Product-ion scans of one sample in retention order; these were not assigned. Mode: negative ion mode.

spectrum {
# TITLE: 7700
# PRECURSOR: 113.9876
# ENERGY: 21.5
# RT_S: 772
59.049 | 41
68.994 | 1000
69.998 | 986
97.930 | 188
113.988 | 200
}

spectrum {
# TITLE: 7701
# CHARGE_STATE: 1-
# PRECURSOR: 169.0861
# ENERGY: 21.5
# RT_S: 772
71.049 | 77
97.064 | 45
125.059 | 107
125.096 | 1000
169.086 | 427
}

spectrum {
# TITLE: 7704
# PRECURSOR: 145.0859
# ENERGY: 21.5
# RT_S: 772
83.049 | 68
99.080 | 45
99.924 | 49
100.932 | 373
101.059 | 73
115.919 | 1000
116.919 | 102
145.086 | 70
}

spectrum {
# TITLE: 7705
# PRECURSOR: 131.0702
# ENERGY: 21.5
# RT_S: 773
85.064 | 341
87.044 | 944
99.925 | 472
113.925 | 1000
131.070 | 828
}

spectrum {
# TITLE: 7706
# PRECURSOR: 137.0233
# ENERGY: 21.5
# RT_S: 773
93.033 | 1000
114.097 | 109
118.043 | 120
137.023 | 877
}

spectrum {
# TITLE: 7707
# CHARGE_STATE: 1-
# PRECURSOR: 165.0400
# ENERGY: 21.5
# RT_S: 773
101.061 | 101
121.029 | 510
121.065 | 225
149.009 | 1000
165.040 | 708
}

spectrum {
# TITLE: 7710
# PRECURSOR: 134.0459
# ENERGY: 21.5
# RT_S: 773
71.068 | 106
71.072 | 70
71.075 | 42
116.920 | 1000
117.918 | 152
134.046 | 566
}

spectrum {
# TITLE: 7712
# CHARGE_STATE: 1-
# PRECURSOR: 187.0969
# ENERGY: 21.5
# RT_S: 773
125.096 | 473
126.099 | 19
142.897 | 37
143.898 | 36
158.892 | 54
159.893 | 88
187.097 | 1000
}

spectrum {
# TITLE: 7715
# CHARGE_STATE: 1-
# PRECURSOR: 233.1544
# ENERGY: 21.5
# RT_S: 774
125.927 | 11
159.065 | 18
188.941 | 26
233.154 | 1000
}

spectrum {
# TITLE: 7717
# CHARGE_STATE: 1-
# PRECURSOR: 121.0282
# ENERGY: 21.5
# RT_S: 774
94.029 | 67
101.141 | 21
106.078 | 21
118.088 | 22
121.028 | 1000
}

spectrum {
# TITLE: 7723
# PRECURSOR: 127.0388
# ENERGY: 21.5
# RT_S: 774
69.882 | 1000
83.049 | 417
97.958 | 86
127.039 | 192
}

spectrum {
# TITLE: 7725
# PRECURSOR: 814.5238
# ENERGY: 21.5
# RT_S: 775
70.047 | 147
255.232 | 54
267.233 | 530
279.233 | 573
391.224 | 80
714.509 | 103
754.540 | 1000
814.525 | 483
}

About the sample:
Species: Solanum lycopersicum
Acquired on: Thermo Q Exactive Plus Orbitrap
Study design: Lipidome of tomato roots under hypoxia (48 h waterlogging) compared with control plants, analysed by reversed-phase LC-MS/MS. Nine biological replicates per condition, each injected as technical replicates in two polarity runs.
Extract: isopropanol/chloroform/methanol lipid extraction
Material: roots
Treatment: control (no waterlogging)
Strain: Moneymaker
Method: C30 reversed phase, negative mode
Study: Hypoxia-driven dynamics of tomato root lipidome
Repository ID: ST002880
